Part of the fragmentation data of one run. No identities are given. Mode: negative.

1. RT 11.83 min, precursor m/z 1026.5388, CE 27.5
MZ,Height
91.9773,1000
164.8369,222
309.5084,240

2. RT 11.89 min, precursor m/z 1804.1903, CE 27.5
MZ,Height
124.9818,381
132.6204,374
169.3893,469
222.8486,479
241.3997,521
397.6414,574
1584.9005,892
1632.9266,1000

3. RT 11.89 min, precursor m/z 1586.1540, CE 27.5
MZ,Height
118.9871,215
182.4431,207
283.2401,306
327.2334,1000
328.2370,316
439.8256,316
464.3149,471
775.5422,339
1162.3477,344

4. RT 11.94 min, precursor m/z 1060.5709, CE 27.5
MZ,Height
91.9737,198
106.7135,55
112.9871,1000
165.3005,65
166.9588,60
296.4051,71

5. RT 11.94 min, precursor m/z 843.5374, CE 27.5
MZ,Height
64.0301,319
70.9966,348
91.9739,671
138.8999,440
327.2324,898
328.2350,1000
465.3181,434
524.3414,377

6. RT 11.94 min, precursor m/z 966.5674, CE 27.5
MZ,Height
91.9716,380
91.9778,614
112.9871,1000
185.8719,158
200.1232,160
438.9247,217
553.0389,202
809.5062,211

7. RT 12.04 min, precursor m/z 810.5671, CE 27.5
MZ,Height
91.9742,143
110.1209,37
163.1010,42
205.1987,45
259.2439,80
279.2341,64
283.2655,65
285.0071,38
303.2330,1000
435.8656,44
482.2684,45
524.3326,80
583.9965,40
810.5565,78

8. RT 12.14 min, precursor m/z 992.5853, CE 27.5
MZ,Height
91.9750,332
112.9871,1000
198.2300,42
265.2260,40
331.7965,41
690.6848,46

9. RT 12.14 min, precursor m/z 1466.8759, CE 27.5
MZ,Height
139.1592,259
222.1753,307
306.0836,774
1157.4545,323
1159.7821,394
1365.1177,345
1466.8611,1000

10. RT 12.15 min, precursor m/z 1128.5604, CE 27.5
MZ,Height
91.9759,315
112.9872,1000
180.9742,161
248.9613,124

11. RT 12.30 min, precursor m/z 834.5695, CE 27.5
MZ,Height
64.9675,102
91.9764,628
138.8600,135
213.0704,128
283.2432,133
285.2589,235
316.9221,133
329.2488,1000
517.2603,151
522.3226,171
531.0991,135

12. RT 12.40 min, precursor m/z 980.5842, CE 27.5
MZ,Height
74.0430,56
91.9722,101
91.9781,167
112.9872,1000
218.0990,65
327.2353,73
335.3594,66
364.9561,63
610.2791,78
866.4531,80

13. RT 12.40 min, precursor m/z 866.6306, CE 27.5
MZ,Height
64.0272,98
83.9706,99
91.9735,386
154.0990,104
160.8117,128
168.1449,109
240.9897,125
268.3066,111
303.2328,1000
357.2811,219
520.3773,170

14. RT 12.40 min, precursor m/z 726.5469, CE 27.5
MZ,Height
52.9452,59
58.0190,44
91.9722,107
91.9785,140
186.8832,51
279.2331,59
281.2487,1000
344.3043,55
460.4904,64
687.5975,56

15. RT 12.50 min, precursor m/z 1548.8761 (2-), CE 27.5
MZ,Height
306.0831,228
328.0650,152
970.7309,45
1173.7999,192
1480.8909,1000
1481.9005,80
1502.8650,36

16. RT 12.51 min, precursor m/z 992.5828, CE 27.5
MZ,Height
91.9745,298
111.0707,32
112.9871,1000
309.0806,35
388.0995,39

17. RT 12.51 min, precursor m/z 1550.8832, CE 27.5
MZ,Height
129.7014,106
140.3191,117
186.4232,121
219.8202,138
301.0399,158
303.2335,326
306.0837,723
307.0889,331
328.0650,286
337.1638,155
612.8619,165
1175.8008,311
1482.8928,1000

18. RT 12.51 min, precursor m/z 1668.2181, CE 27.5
MZ,Height
120.5149,41
171.0336,46
211.2928,67
216.8154,56
283.2649,304
284.2672,77
293.6370,85
305.2487,1000
306.2527,188
426.6154,70
796.5883,151
1406.0549,100

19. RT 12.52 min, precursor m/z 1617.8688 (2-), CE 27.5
MZ,Height
243.4647,89
263.4487,121
279.7749,108
303.2343,135
306.0834,300
328.0588,110
355.0414,128
450.4507,120
610.9403,121
974.1493,161
1480.8888,472
1481.8987,1000

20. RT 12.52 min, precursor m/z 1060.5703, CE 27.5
MZ,Height
91.9741,434
94.1284,76
106.9430,75
112.9872,1000
345.3485,83
358.0268,87

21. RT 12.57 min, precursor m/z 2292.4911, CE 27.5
MZ,Height
159.8428,72
170.7137,75
208.7207,107
210.1626,83
299.3694,105
306.0826,684
336.8819,117
445.7567,107
753.3539,140
841.6663,121
1070.9675,143
1480.8959,1000
1481.9061,532
2158.9792,165

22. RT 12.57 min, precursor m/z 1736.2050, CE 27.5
MZ,Height
133.1861,398
181.1009,508
270.4443,587
305.2483,816
526.8043,709
563.4097,700
791.0746,706
1485.3361,926
1519.8871,1000

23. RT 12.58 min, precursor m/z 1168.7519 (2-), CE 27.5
MZ,Height
276.8872,515
362.9348,549
685.2108,627
1678.0637,992
1849.9779,856
2109.6208,1000
2272.9426,830

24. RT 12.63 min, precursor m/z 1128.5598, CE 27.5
MZ,Height
81.0038,68
91.9768,388
112.9870,1000
124.9250,79
180.9738,84
186.8887,83
226.2378,94
236.0950,81
248.9603,88

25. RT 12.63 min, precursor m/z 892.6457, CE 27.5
MZ,Height
91.9759,520
113.9104,98
173.1788,131
303.2332,1000
394.2874,116
546.3900,117
774.4677,128

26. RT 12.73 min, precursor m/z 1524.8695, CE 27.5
MZ,Height
123.1508,190
138.2810,177
163.8540,194
186.9071,206
306.0826,903
328.0659,507
639.8425,194
907.6358,231
1149.7948,303
1455.8676,256
1456.8922,1000

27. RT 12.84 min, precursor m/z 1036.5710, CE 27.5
MZ,Height
91.9747,310
112.9871,1000
150.9620,78
334.7661,74

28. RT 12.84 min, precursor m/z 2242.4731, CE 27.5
MZ,Height
158.0473,67
195.8772,59
259.8166,71
269.3451,69
282.7064,72
306.0836,457
366.8929,80
373.5152,72
385.1517,83
428.8988,80
477.5707,89
657.1169,102
751.5148,99
1147.7968,233
1247.8822,107
1454.8712,1000
1455.8809,490
1678.4392,125

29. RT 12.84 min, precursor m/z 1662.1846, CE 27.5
MZ,Height
138.1505,461
159.0295,487
163.7358,647
252.3163,752
359.1071,904
382.8188,823
393.8414,875
404.7057,793
418.9337,935
441.1593,771
608.2742,886
806.0630,843
1007.1503,946
1028.5468,1000

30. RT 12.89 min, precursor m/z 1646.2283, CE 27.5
MZ,Height
132.5339,55
168.0438,110
169.2638,56
177.7850,64
186.0929,70
281.2490,1000
283.2643,227
305.2482,81
309.2800,237
613.1772,86
772.5886,131
795.6333,194
796.6459,433
797.6506,362
798.6199,134
1072.4626,92
1225.7020,112
1299.0593,99

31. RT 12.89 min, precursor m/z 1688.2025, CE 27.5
MZ,Height
125.4258,82
138.7514,85
158.9513,82
199.6749,88
246.5218,99
281.2485,1000
283.2658,254
298.4290,105
401.6329,133
424.5419,133
496.7585,123
772.5948,326
861.2528,142
975.0459,159
1164.9070,141

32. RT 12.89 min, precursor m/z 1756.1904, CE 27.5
MZ,Height
135.0328,452
191.0446,562
214.7043,640
245.3386,609
281.2474,656
307.6329,625
519.3214,845
1354.6082,1000
1596.7689,947

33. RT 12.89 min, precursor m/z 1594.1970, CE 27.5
MZ,Height
139.3516,93
168.0442,107
186.8714,108
255.2334,815
261.5412,164
274.5150,147
280.1140,130
281.2505,1000
283.2636,864
426.1740,148
535.3297,184
570.9379,168
578.0311,158
746.5684,394
772.5876,624
1454.4583,205

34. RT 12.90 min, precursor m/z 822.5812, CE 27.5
MZ,Height
91.9762,168
103.1059,36
183.8586,42
281.2490,1000
283.2646,313
398.8049,38
508.3429,47
717.2174,40
772.5853,69

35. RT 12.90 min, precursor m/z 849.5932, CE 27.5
MZ,Height
61.9882,1000
69.0055,34
91.9761,249
230.2398,44
270.0092,51
281.2486,91
282.2526,54
332.1301,48
451.9612,45

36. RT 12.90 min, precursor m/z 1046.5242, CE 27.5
MZ,Height
91.9763,1000
146.9398,756
190.9304,364
263.8051,272
360.3195,309
363.1414,312
510.7836,278

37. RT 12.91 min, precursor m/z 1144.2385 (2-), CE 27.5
MZ,Height
172.9703,634
250.2896,777
355.4820,845
770.3739,1000

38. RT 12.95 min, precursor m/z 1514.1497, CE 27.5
MZ,Height
279.2336,1000
395.9344,163
563.5482,174
640.7317,156
1016.1232,177

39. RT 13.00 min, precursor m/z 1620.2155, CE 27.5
MZ,Height
281.2489,1000
282.2522,232
283.2646,337
284.2681,71
508.3419,61
772.5882,234
773.5908,200

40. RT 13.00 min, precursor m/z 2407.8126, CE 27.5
MZ,Height
281.2177,44
281.2487,1000
282.2522,79
283.2642,329
508.3401,78
613.7532,34
772.5880,514
773.5881,119
839.0114,33
2138.8467,39

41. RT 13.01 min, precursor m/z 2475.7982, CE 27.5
MZ,Height
182.9548,172
281.2499,1000
283.2677,180
360.9234,183
449.1419,185
772.5992,407
991.6506,221

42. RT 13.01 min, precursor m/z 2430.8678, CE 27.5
MZ,Height
168.0438,91
274.4704,37
281.2484,223
283.2618,67
296.0530,45
301.2242,38
366.0872,47
540.8256,52
723.7115,49
795.6399,1000
796.6376,207
1296.3568,54

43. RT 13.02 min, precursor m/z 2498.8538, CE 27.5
MZ,Height
174.7785,141
186.0866,162
199.0730,157
231.6421,171
248.3377,216
259.8890,155
729.2968,219
795.6391,1000

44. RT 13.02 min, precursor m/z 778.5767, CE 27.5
MZ,Height
91.9725,250
91.9786,227
140.0670,121
245.1778,105
261.8380,104
285.2587,112
303.2331,119
329.2484,1000
650.9764,122

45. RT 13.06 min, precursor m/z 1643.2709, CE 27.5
MZ,Height
168.0441,200
220.5353,31
281.2491,163
282.2525,58
283.2641,81
772.5889,43
795.6397,1000
795.7814,67
796.6428,965

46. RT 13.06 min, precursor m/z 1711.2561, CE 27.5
MZ,Height
223.9610,207
304.6310,198
330.3542,196
426.6315,202
768.8859,308
795.6431,1000
796.6431,778
812.5118,300
1468.2126,292

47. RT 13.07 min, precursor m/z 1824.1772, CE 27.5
MZ,Height
137.9312,371
148.8984,417
150.0980,431
1196.4047,1000
1199.2634,785
1252.2731,714
1459.7781,875

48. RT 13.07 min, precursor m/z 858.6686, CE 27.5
MZ,Height
78.9594,82
91.9716,99
91.9781,165
168.0443,152
188.1401,34
279.2335,42
281.2488,1000
305.2477,57
306.2514,45
307.2608,94
309.2800,504
335.2962,62
446.0217,35
539.3583,31
797.6416,48
798.6487,392

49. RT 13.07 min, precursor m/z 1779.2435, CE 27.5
MZ,Height
126.4866,236
127.4402,202
137.2015,182
168.0439,255
182.5857,260
216.7947,280
255.1926,292
334.5212,304
396.9067,293
445.0529,296
543.2272,308
795.6420,1000
843.7002,458
1451.5482,388

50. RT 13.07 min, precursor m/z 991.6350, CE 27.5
MZ,Height
87.1078,60
91.9746,368
112.9872,1000
227.8313,71
263.1772,85
267.1596,82
461.0628,75
505.7944,78
625.8293,82
795.6300,139

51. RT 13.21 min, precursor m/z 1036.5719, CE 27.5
MZ,Height
91.9781,101
112.9872,1000
180.9749,102
214.0915,46
367.0964,52
540.0628,53
876.3560,45
943.8221,54
1004.5756,47

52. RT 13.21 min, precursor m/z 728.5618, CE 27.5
MZ,Height
91.9767,60
279.2332,1000
466.3286,86

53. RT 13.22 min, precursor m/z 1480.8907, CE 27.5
MZ,Height
306.0831,992
558.3250,212
564.6538,249
995.2714,223
1173.8075,380
1480.9000,1000

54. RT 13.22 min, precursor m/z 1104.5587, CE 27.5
MZ,Height
77.9557,45
91.9730,124
91.9790,122
112.9872,1000
180.9738,156
270.1108,52
329.3062,66
379.2231,61
418.3878,63
637.6172,61
662.5164,68
777.6822,60
824.1863,63

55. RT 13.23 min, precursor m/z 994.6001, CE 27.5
MZ,Height
91.9747,493
112.9870,1000
126.0200,79
142.1728,85
173.8736,77
235.8611,78
265.8480,86
355.1709,99
575.5226,84
737.3189,94

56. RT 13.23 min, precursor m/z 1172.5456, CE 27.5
MZ,Height
91.9763,124
112.0847,89
112.9870,1000
158.8924,88
180.9736,187
248.9600,165
455.3994,105

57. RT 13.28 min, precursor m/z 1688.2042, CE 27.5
MZ,Height
147.0680,550
343.7458,1000
353.4460,784
540.5615,781

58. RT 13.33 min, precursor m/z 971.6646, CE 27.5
MZ,Height
82.8856,189
85.0304,337
91.9750,1000
99.0106,193
113.0264,788
137.1557,183
316.7719,236
563.0156,224

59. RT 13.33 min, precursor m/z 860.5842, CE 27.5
MZ,Height
59.9737,49
91.9721,118
91.9780,139
149.0218,66
177.2043,63
283.2679,325
284.2676,357
285.2709,117
307.2642,846
308.2675,1000
309.2693,384
309.7679,56
327.2328,213
329.1707,65
800.6157,100

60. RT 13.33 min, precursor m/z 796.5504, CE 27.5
MZ,Height
78.0836,38
78.9596,50
91.9757,248
136.9216,43
161.0714,50
168.0438,101
182.9878,45
279.2331,1000
279.2622,69
466.3303,49
518.3322,57
642.8926,56
728.5625,87
734.5108,60

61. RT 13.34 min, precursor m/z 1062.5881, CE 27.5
MZ,Height
91.9747,375
95.8609,65
101.0724,66
112.9872,1000
180.1211,72
180.9741,82
202.0650,76
494.9499,82
953.2643,75

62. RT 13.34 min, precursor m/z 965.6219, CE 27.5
MZ,Height
91.9766,290
112.9870,1000
139.1723,73
146.9283,77
769.6268,177

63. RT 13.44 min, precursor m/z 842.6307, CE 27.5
MZ,Height
65.0898,138
85.0578,182
88.8771,151
91.9759,803
99.1135,183
149.1647,155
178.0168,178
305.2504,1000
305.2815,217
333.2786,975
393.2792,217
546.6159,178
574.5037,209
645.1866,184
794.5547,193
800.2139,183

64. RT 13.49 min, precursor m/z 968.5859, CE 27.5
MZ,Height
87.9179,69
91.9725,389
91.9789,200
112.9871,1000
223.8081,64
276.7626,73
511.7300,81

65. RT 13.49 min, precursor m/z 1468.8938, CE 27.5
MZ,Height
111.8610,153
265.7153,164
306.0830,983
356.8126,220
1468.8898,1000

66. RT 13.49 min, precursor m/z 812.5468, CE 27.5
MZ,Height
91.9741,184
140.0133,50
281.2485,1000
283.2642,282
305.2503,48
348.9516,49
503.7119,50
518.4138,51
683.1544,60
707.0542,68
744.5585,80

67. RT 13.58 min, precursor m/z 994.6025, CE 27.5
MZ,Height
91.9744,328
112.9871,1000
145.9685,78
216.2690,81
387.1803,93
487.9936,73
491.8226,90
713.2664,95
853.5985,94
894.6747,91

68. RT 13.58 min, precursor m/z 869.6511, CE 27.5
MZ,Height
61.9018,80
61.9883,1000
91.9754,462
131.1014,84
187.1183,94
359.2961,240
360.2993,235
392.8194,107
596.9661,107

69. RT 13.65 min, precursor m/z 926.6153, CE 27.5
MZ,Height
91.9754,212
112.9872,1000
188.8858,50
203.1253,56
222.9650,53

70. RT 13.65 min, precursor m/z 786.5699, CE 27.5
MZ,Height
91.9744,282
281.2486,1000
427.0081,83
430.0677,97
494.0916,76

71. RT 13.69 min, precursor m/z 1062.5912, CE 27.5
MZ,Height
91.9745,269
112.9872,1000
180.9744,91
276.1640,57
422.9355,63

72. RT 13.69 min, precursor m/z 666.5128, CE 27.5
MZ,Height
78.9594,156
91.9737,253
119.9334,60
152.9969,378
241.2175,1000
269.0568,66
288.2923,352
377.2100,150
397.9705,78

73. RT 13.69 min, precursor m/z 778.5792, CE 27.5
MZ,Height
91.9758,698
124.1171,159
285.2588,388
329.2482,1000
457.0156,235
466.3308,227

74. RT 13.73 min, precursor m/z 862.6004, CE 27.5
MZ,Height
68.9620,146
91.9771,628
204.2069,177
208.8770,148
265.8015,180
283.2434,615
303.2350,752
327.2325,1000

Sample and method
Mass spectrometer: Thermo Q Exactive Orbitrap
Sample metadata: run type: pooled QC; material: Blood (plasma); chromatography: Reversed phase; Thermo Acclaim C30 (150 x 2.1mm,3um)
Title: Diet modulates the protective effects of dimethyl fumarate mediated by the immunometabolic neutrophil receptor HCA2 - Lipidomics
